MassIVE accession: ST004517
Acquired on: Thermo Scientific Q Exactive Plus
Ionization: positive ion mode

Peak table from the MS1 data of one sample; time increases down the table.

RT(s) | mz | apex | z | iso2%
158 | 93.0698 | 5.7e5 | - | -
158 | 120.0769 | 1.3e6 | - | -
158 | 408.1762 | 1.1e6 | 1 | -
159 | 166.0785 | 2.5e6 | - | -
159 | 91.0541 | 1.5e6 | - | -
159 | 120.0763 | 1.3e6 | - | -
160 | 166.0956 | 1.1e6 | - | -
160 | 100.0804 | 1.1e6 | - | -
160 | 120.0865 | 6.0e5 | - | -
160 | 166.0741 | 5.7e5 | - | -
161 | 167.0836 | 1.5e6 | - | -
161 | 149.0597 | 2.9e6 | 1 | -
161 | 107.0491 | 2.9e6 | 1 | -
161 | 331.1649 | 1.2e6 | 1 | -
161 | 158.9614 | 9.3e5 | - | -
161 | 93.0698 | 7.8e5 | - | -
161 | 118.0651 | 5.6e5 | - | -
162 | 328.1388 | 4.9e5 | 1 | -
165 | 219.1339 | 1.1e6 | 1 | -
165 | 139.9822 | 4.9e5 | - | -
168 | 254.1598 | 1.2e6 | 1 | -
170 | 191.0914 | 6.7e5 | 1 | -
175 | 246.1449 | 9.9e5 | 1 | -
178 | 260.1605 | 6.1e5 | 1 | -
180 | 203.1391 | 1.5e6 | 1 | -
183 | 160.0969 | 6.4e5 | 1 | -
191 | 227.1027 | 2.0e6 | 1 | -
191 | 233.1497 | 7.8e5 | 1 | -
192 | 143.1180 | 1.2e6 | 1 | -
192 | 219.1341 | 7.2e5 | 1 | -
194 | 113.9638 | 1.3e6 | 1 | -
194 | 188.0707 | 1.1e6 | - | -
198 | 158.0813 | 6.4e5 | 1 | -
199 | 158.1177 | 1.6e6 | - | -
200 | 247.1289 | 3.3e6 | 1 | 1
201 | 261.1446 | 3.0e6 | 1 | 1
201 | 243.1341 | 9.9e5 | 1 | -
202 | 205.0973 | 1.8e6 | - | -
203 | 212.1493 | 7.5e5 | 1 | -
203 | 298.1286 | 5.5e5 | - | -
206 | 158.1177 | 3.1e6 | 1 | -
206 | 112.1121 | 8.6e5 | 1 | -
209 | 254.1599 | 2.7e6 | 1 | 1
210 | 209.1021 | 1.4e6 | 1 | -
217 | 91.0390 | 5.6e5 | - | -
217 | 294.6498 | 4.4e5 | 2 | -
218 | 203.1391 | 1.4e6 | 1 | -
221 | 100.1120 | 5.6e5 | - | -
222 | 233.1497 | 8.0e5 | 1 | -
222 | 146.1176 | 4.4e5 | 1 | -
224 | 255.0976 | 8.6e5 | 1 | -
227 | 229.1548 | 2.1e6 | 1 | -
229 | 105.0699 | 3.0e6 | - | -
229 | 118.0862 | 2.9e6 | - | -
229 | 247.1289 | 2.9e6 | 1 | -
229 | 621.2599 | 8.1e5 | 1 | -
233 | 208.0606 | 1.5e6 | 1 | -
234 | 216.1233 | 8.5e5 | 1 | -
234 | 243.1341 | 4.7e5 | 1 | -
234 | 261.1446 | 1.4e6 | 1 | -
234 | 441.1966 | 1.1e6 | 1 | -
236 | 118.0863 | 2.9e6 | - | -
236 | 279.1341 | 2.7e6 | 1 | 1
237 | 167.0452 | 4.5e5 | - | -
241 | 359.0907 | 1.3e6 | 1 | 4
243 | 211.1078 | 3.1e6 | - | -
243 | 231.1705 | 1.6e6 | 1 | -
243 | 145.1336 | 4.8e5 | - | -
245 | 255.1340 | 1.2e6 | 1 | -
245 | 237.1235 | 7.8e5 | - | -
246 | 176.0742 | 1.3e6 | 1 | 4
246 | 148.1122 | 4.9e5 | 1 | -
248 | 858.3814 | 5.8e5 | 1 | 11
248 | 97.0285 | 5.2e5 | - | -
248 | 841.3548 | 4.8e5 | 1 | -
249 | 203.0914 | 5.1e5 | 1 | -
250 | 143.0704 | 5.5e5 | 1 | -
256 | 183.1129 | 1.6e6 | 1 | -
256 | 227.1029 | 8.8e5 | 1 | -
257 | 281.0994 | 1.5e6 | 1 | -
258 | 331.1976 | 5.2e5 | 1 | -
259 | 298.1861 | 3.5e6 | 1 | 3
259 | 235.1177 | 2.0e6 | 1 | -
259 | 270.1548 | 1.8e6 | - | -
259 | 86.0965 | 8.3e5 | - | -
259 | 274.1761 | 6.8e5 | 1 | -
263 | 113.9638 | 1.1e6 | - | -
263 | 326.2074 | 4.7e5 | 1 | -
263 | 373.1902 | 5.5e5 | - | -
264 | 231.1704 | 4.3e6 | 1 | -
264 | 81.0701 | 3.8e6 | 1 | -
265 | 474.1728 | 1.4e6 | 1 | -
268 | 261.1444 | 1.8e6 | 1 | -
268 | 261.1309 | 1.0e6 | - | -
268 | 298.0968 | 8.9e5 | 1 | -
268 | 254.1386 | 5.5e5 | 1 | -
268 | 133.0859 | 4.6e5 | - | -
269 | 223.1078 | 2.3e6 | 1 | -
269 | 348.1763 | 1.4e6 | 1 | -
270 | 206.0448 | 5.1e5 | - | -
270 | 393.2228 | 5.1e5 | 1 | -
271 | 146.0600 | 3.1e6 | 1 | -
271 | 88.0758 | 3.0e6 | - | -
271 | 159.0917 | 2.6e6 | - | -
271 | 144.0808 | 1.9e6 | - | -
271 | 118.0650 | 1.8e6 | 1 | -
271 | 132.0807 | 1.5e6 | - | -
271 | 130.0650 | 1.3e6 | - | -
271 | 206.0950 | 9.5e5 | - | -
271 | 170.0600 | 6.1e5 | - | -
271 | 117.0571 | 5.3e5 | - | -
271 | 160.0757 | 4.4e5 | - | -
271 | 143.0730 | 4.4e5 | - | -
272 | 331.0957 | 3.8e6 | 1 | 4
272 | 275.1101 | 1.2e6 | 1 | -
273 | 253.1282 | 4.6e6 | 1 | -
273 | 270.1547 | 4.0e6 | 1 | -
273 | 332.1815 | 1.1e6 | 1 | -
274 | 116.0706 | 1.2e6 | 1 | -
274 | 266.1627 | 6.0e5 | 2 | -
275 | 237.1234 | 5.9e5 | - | -
278 | 209.1385 | 3.0e6 | 1 | -
278 | 254.1963 | 1.7e6 | 1 | -
278 | 345.1115 | 1.3e6 | 1 | -
278 | 316.1966 | 9.1e5 | 1 | -
278 | 304.0486 | 5.2e5 | - | -
280 | 391.2074 | 5.9e5 | 1 | -
280 | 679.3017 | 4.8e5 | 1 | -
281 | 281.1133 | 1.0e6 | 1 | -
281 | 334.1761 | 8.7e5 | 1 | -
281 | 326.0376 | 6.9e5 | - | -
281 | 160.0970 | 5.8e5 | - | -
282 | 261.1446 | 1.0e6 | 1 | -
284 | 248.1395 | 1.2e6 | 1 | -
284 | 187.1442 | 4.6e5 | - | -
285 | 295.1290 | 8.1e5 | 1 | -
285 | 192.0689 | 1.8e6 | 1 | 4
285 | 269.1133 | 1.0e6 | - | -
285 | 454.2296 | 7.8e5 | 1 | -
285 | 144.0656 | 7.6e5 | - | -
285 | 224.0919 | 5.1e5 | - | -
286 | 375.1874 | 1.9e6 | 1 | -
288 | 297.1359 | 1.1e6 | 2 | -
288 | 452.1599 | 8.4e5 | - | -
289 | 231.1706 | 2.7e6 | 1 | -
289 | 327.0824 | 1.1e6 | 1 | -
289 | 381.8562 | 8.2e5 | 3 | -
291 | 140.0342 | 4.6e5 | - | -
292 | 234.1337 | 1.7e6 | 1 | -
292 | 268.1755 | 1.7e6 | 1 | -
292 | 223.1177 | 1.6e6 | 1 | -
292 | 240.1442 | 1.2e6 | 1 | -
293 | 190.0499 | 1.3e6 | 1 | -
293 | 118.0862 | 3.1e6 | - | -
293 | 167.1180 | 9.6e5 | - | -
293 | 212.1056 | 6.4e5 | - | -
294 | 474.2596 | 3.8e6 | 1 | -
294 | 122.0235 | 4.4e5 | - | -
295 | 201.1598 | 9.0e5 | 1 | -
297 | 342.2123 | 3.2e6 | 1 | 2
297 | 316.6844 | 1.7e6 | 2 | -
297 | 279.1439 | 1.0e6 | 1 | -
300 | 295.1153 | 5.5e5 | - | -
301 | 153.1387 | 6.8e5 | 1 | -
301 | 226.1268 | 5.8e5 | - | -
302 | 305.1571 | 8.6e5 | 1 | -
302 | 407.2387 | 9.9e5 | 1 | 6
302 | 89.0597 | 4.6e5 | - | -
305 | 241.1183 | 2.2e6 | 1 | 2
307 | 297.1544 | 2.4e6 | 1 | -
307 | 360.2227 | 1.1e6 | 1 | -
307 | 265.1547 | 8.2e5 | 1 | -
307 | 319.1512 | 6.5e5 | 1 | -
308 | 113.9639 | 8.8e5 | - | -
308 | 174.0221 | 7.1e5 | 1 | -
309 | 295.1288 | 1.7e6 | 1 | -
309 | 364.0517 | 8.3e5 | 1 | -
309 | 286.1397 | 5.1e5 | 1 | -
310 | 248.1395 | 2.9e6 | 1 | -
310 | 282.1548 | 1.2e6 | 1 | -
310 | 307.0925 | 8.4e5 | 1 | -
310 | 254.1235 | 7.0e5 | - | -
311 | 295.1155 | 7.4e5 | - | -
312 | 295.1653 | 5.8e5 | - | -
313 | 304.0486 | 6.5e5 | 1 | -
314 | 328.1602 | 4.5e5 | - | -
314 | 356.1915 | 4.4e5 | - | -
314 | 298.2225 | 1.6e6 | 1 | -
315 | 253.1646 | 3.5e6 | 1 | -
315 | 270.1912 | 1.6e6 | 1 | -
317 | 245.1862 | 2.1e6 | 1 | -
319 | 307.0926 | 8.0e5 | 1 | -
319 | 329.7159 | 5.4e5 | - | -
319 | 286.1762 | 4.7e5 | 1 | -
320 | 312.1793 | 6.2e5 | 2 | -
320 | 208.0606 | 4.4e5 | - | -
321 | 262.1188 | 8.2e5 | 1 | -
322 | 282.1814 | 5.1e5 | - | -
322 | 309.6150 | 4.8e5 | 2 | -
325 | 295.1653 | 1.4e6 | 1 | -
325 | 217.0974 | 8.3e5 | 1 | -
325 | 318.1561 | 4.7e5 | - | -
326 | 323.1701 | 5.7e5 | - | -
326 | 386.2383 | 2.0e6 | - | -
326 | 288.1919 | 8.7e5 | 1 | -
326 | 264.1708 | 5.2e5 | 1 | -
327 | 360.2128 | 4.4e5 | 1 | -
328 | 223.1542 | 5.6e5 | 1 | -
329 | 160.0758 | 7.3e5 | - | -
330 | 349.1832 | 8.1e5 | 1 | -
330 | 149.0233 | 5.1e5 | 1 | -
331 | 310.1761 | 1.9e6 | 1 | -
331 | 307.1763 | 5.5e5 | 1 | -
331 | 404.2490 | 1.1e6 | 1 | -
332 | 346.1973 | 9.2e5 | 1 | -
332 | 345.2137 | 6.2e5 | 1 | -
333 | 312.2016 | 2.0e6 | 1 | -
333 | 267.1439 | 1.7e6 | 1 | -
333 | 322.1762 | 1.5e6 | 1 | -
333 | 239.1490 | 9.2e5 | 1 | -
333 | 265.1547 | 7.4e5 | 1 | -
334 | 263.1391 | 3.7e6 | 1 | 1
335 | 245.1861 | 2.9e6 | 1 | -
336 | 270.1497 | 4.4e6 | 1 | -
336 | 341.1807 | 1.7e6 | 1 | -
336 | 88.0758 | 3.2e6 | - | -
336 | 86.0966 | 8.3e5 | 1 | -
336 | 318.2023 | 4.6e5 | - | -
337 | 274.7833 | 5.0e5 | 3 | -
338 | 118.0863 | 2.9e6 | - | -
339 | 265.1184 | 1.4e6 | 1 | -
339 | 181.1336 | 1.0e6 | 1 | -
339 | 368.1816 | 8.0e5 | - | -
339 | 226.1213 | 7.5e5 | - | -
339 | 489.2339 | 7.1e5 | - | -
339 | 296.2145 | 7.0e5 | 2 | -
341 | 393.1516 | 9.0e5 | 1 | -
341 | 158.0966 | 6.0e5 | 1 | -
343 | 314.2173 | 2.9e6 | 1 | 2
343 | 297.1909 | 1.3e6 | 1 | -
343 | 357.1656 | 9.7e5 | 1 | -
343 | 342.2487 | 7.0e5 | 1 | -
343 | 302.2075 | 4.8e5 | 1 | -
344 | 277.1582 | 6.4e5 | 1 | -
345 | 252.1232 | 8.3e5 | - | -
347 | 177.0547 | 7.3e5 | - | -
347 | 369.1182 | 4.5e5 | - | -
349 | 241.2024 | 2.2e6 | 1 | -
349 | 346.1972 | 1.1e6 | 1 | -
350 | 253.1296 | 7.2e5 | - | -
350 | 326.1810 | 6.1e5 | - | -
350 | 250.1551 | 4.2e6 | 1 | -
350 | 403.2369 | 1.1e6 | - | -
350 | 298.1497 | 1.0e6 | 1 | -
350 | 193.1435 | 9.5e5 | 1 | -
350 | 238.2014 | 7.9e5 | 1 | -
350 | 367.1963 | 6.0e5 | 1 | -
350 | 327.0870 | 4.7e5 | - | -
352 | 113.9638 | 9.5e5 | - | -
352 | 393.2095 | 6.3e5 | 1 | -
352 | 448.2752 | 8.7e5 | 1 | -
355 | 377.1456 | 1.6e6 | 1 | -
355 | 273.1308 | 1.0e6 | 2 | -
355 | 239.1755 | 5.5e5 | 1 | -
355 | 334.0778 | 7.3e5 | 1 | -
356 | 206.0847 | 1.0e6 | 1 | -
358 | 325.1395 | 9.4e5 | 1 | -
358 | 545.2746 | 5.9e5 | 1 | -
359 | 267.1704 | 1.9e6 | 1 | -
359 | 430.2646 | 1.6e6 | - | -
359 | 385.2068 | 1.2e6 | 1 | -
359 | 269.1748 | 8.0e5 | 1 | -
360 | 231.1131 | 2.2e6 | 1 | -
361 | 245.1862 | 2.8e6 | 1 | -
361 | 245.0958 | 5.3e5 | - | -
364 | 356.2280 | 1.7e6 | 1 | -
364 | 311.1702 | 1.5e6 | 1 | -
364 | 267.1803 | 6.3e5 | 1 | -
366 | 296.1705 | 6.6e5 | 1 | -
366 | 439.1645 | 1.0e6 | 1 | -
367 | 88.0758 | 2.9e6 | - | -
367 | 358.2435 | 2.8e6 | 1 | 2
367 | 282.1337 | 2.3e6 | 1 | -
367 | 341.2171 | 6.0e5 | 1 | -
367 | 329.0703 | 5.8e5 | 1 | -
367 | 380.2397 | 4.5e5 | 2 | -
368 | 250.1551 | 1.5e6 | 1 | -
368 | 298.1861 | 5.5e5 | 1 | -
368 | 309.1809 | 6.3e5 | 1 | -
370 | 88.0758 | 3.0e6 | - | -
370 | 162.0551 | 8.2e5 | 1 | -
371 | 492.3014 | 7.7e5 | 1 | 5
371 | 202.1388 | 4.6e5 | 2 | -
371 | 411.2224 | 4.6e5 | 1 | -
372 | 437.2354 | 6.9e5 | 1 | -
372 | 302.1501 | 2.7e6 | 1 | 2
372 | 279.1704 | 8.3e5 | 1 | -
375 | 194.0814 | 6.5e5 | 1 | -
375 | 204.1246 | 5.0e5 | - | -
375 | 488.2749 | 1.1e6 | 1 | -
378 | 460.2388 | 5.3e5 | - | -
379 | 474.2909 | 1.5e6 | 1 | -
379 | 447.2630 | 1.3e6 | 1 | -
379 | 429.2331 | 9.4e5 | 1 | -
379 | 323.1603 | 5.2e5 | 1 | -
379 | 565.1553 | 5.0e5 | - | -
380 | 354.1448 | 4.8e5 | 1 | -
381 | 342.1760 | 1.6e6 | 1 | -
382 | 268.1392 | 4.8e5 | 1 | -
384 | 232.1546 | 7.7e5 | 1 | -
387 | 402.2699 | 2.2e6 | 1 | 3
387 | 303.1705 | 4.9e5 | 1 | -
388 | 536.3276 | 6.9e5 | 1 | -
388 | 358.2436 | 5.5e5 | 1 | -
388 | 607.3813 | 5.4e5 | - | -
389 | 504.3375 | 4.0e6 | 1 | 5
389 | 355.1963 | 1.8e6 | 1 | -
389 | 400.2542 | 1.0e6 | 1 | -
389 | 386.2021 | 9.0e5 | 1 | 5
389 | 481.2619 | 7.1e5 | 1 | -
389 | 312.2018 | 6.0e5 | - | -
389 | 328.2330 | 5.8e5 | 1 | -
389 | 332.2180 | 5.4e5 | - | -
389 | 209.1174 | 4.7e5 | - | -
389 | 455.2486 | 4.5e5 | - | -
390 | 113.9638 | 1.0e6 | - | -
390 | 359.2289 | 5.8e5 | 1 | -
392 | 174.1127 | 1.4e6 | 1 | -
392 | 332.2070 | 5.7e5 | 1 | -
393 | 227.1280 | 9.9e5 | 1 | -
394 | 342.2124 | 6.9e5 | 1 | -
396 | 369.1181 | 3.2e6 | 1 | -
396 | 177.0547 | 2.0e6 | 1 | -
396 | 504.2649 | 5.6e5 | 1 | -
396 | 302.2076 | 5.1e5 | 1 | -
397 | 473.2592 | 8.7e5 | 1 | 6
397 | 518.3169 | 8.5e5 | 1 | -
397 | 355.1025 | 7.3e5 | 1 | -
398 | 392.7211 | 4.5e5 | 2 | -
399 | 611.1604 | 1.3e6 | 1 | 7
399 | 287.0550 | 7.3e5 | 1 | -
401 | 580.3537 | 6.6e5 | 1 | 6
402 | 88.0758 | 2.9e6 | - | -
402 | 279.1704 | 2.2e6 | 1 | -
402 | 334.1761 | 5.9e5 | 1 | -
404 | 360.1289 | 1.4e6 | 1 | -
405 | 548.3632 | 3.4e6 | 1 | 6
405 | 446.2957 | 1.6e6 | 1 | 4
405 | 343.1025 | 1.1e6 | 1 | -
405 | 525.2875 | 6.3e5 | 1 | -
408 | 165.0548 | 7.8e5 | 1 | -
408 | 147.0441 | 5.0e5 | 1 | -
409 | 402.2699 | 4.8e5 | 1 | -
409 | 562.3431 | 7.6e5 | 1 | -
410 | 302.2076 | 5.7e5 | 1 | -
411 | 372.2592 | 7.3e5 | 1 | -
411 | 325.0919 | 3.5e6 | 1 | -
411 | 399.2226 | 1.4e6 | 1 | -
411 | 430.2283 | 9.2e5 | 1 | -
411 | 444.2803 | 8.9e5 | 1 | -
411 | 287.0551 | 5.4e5 | 1 | -
411 | 773.1921 | 5.4e5 | 1 | -
412 | 346.2126 | 5.3e5 | - | -
413 | 323.1603 | 3.5e6 | 1 | 2
413 | 517.2853 | 8.0e5 | 1 | -
413 | 548.2909 | 6.5e5 | 1 | -
414 | 502.2909 | 2.8e6 | 1 | 6
414 | 186.1126 | 9.9e5 | 1 | -
414 | 182.0813 | 7.0e5 | 1 | -
414 | 303.1704 | 6.4e5 | 1 | -
415 | 281.1960 | 4.5e5 | 1 | -
415 | 624.3800 | 4.9e5 | 1 | 7
416 | 388.2265 | 6.7e5 | 2 | -
417 | 546.2587 | 1.1e6 | 1 | -
417 | 312.1653 | 1.0e6 | 1 | -
417 | 386.2383 | 6.1e5 | 1 | -
417 | 229.6198 | 4.5e5 | 2 | -
418 | 87.0806 | 4.6e5 | - | -
419 | 137.0597 | 7.4e5 | - | -
419 | 356.2278 | 4.4e5 | - | -
420 | 592.3900 | 2.5e6 | 1 | 7
420 | 569.3142 | 7.3e5 | 1 | -
421 | 490.3219 | 1.2e6 | 1 | -
421 | 249.0734 | 1.1e6 | 1 | -
421 | 226.0838 | 5.3e5 | - | -
421 | 475.1572 | 5.2e5 | 1 | -
422 | 111.0804 | 1.1e6 | 1 | -
422 | 532.2431 | 9.1e5 | 1 | -
422 | 171.1017 | 4.4e5 | 1 | -
423 | 303.1703 | 6.2e5 | 1 | -
425 | 369.1180 | 8.7e5 | 1 | -
425 | 88.0758 | 2.9e6 | - | -
425 | 118.0862 | 2.8e6 | - | -
425 | 386.1444 | 2.1e6 | 1 | -
426 | 167.0703 | 4.4e6 | 1 | -
426 | 388.1601 | 3.6e6 | 1 | -
426 | 365.0842 | 1.6e6 | 1 | -
426 | 702.2238 | 9.4e5 | - | -
426 | 707.1790 | 9.3e5 | - | -
426 | 327.0711 | 4.8e5 | - | -
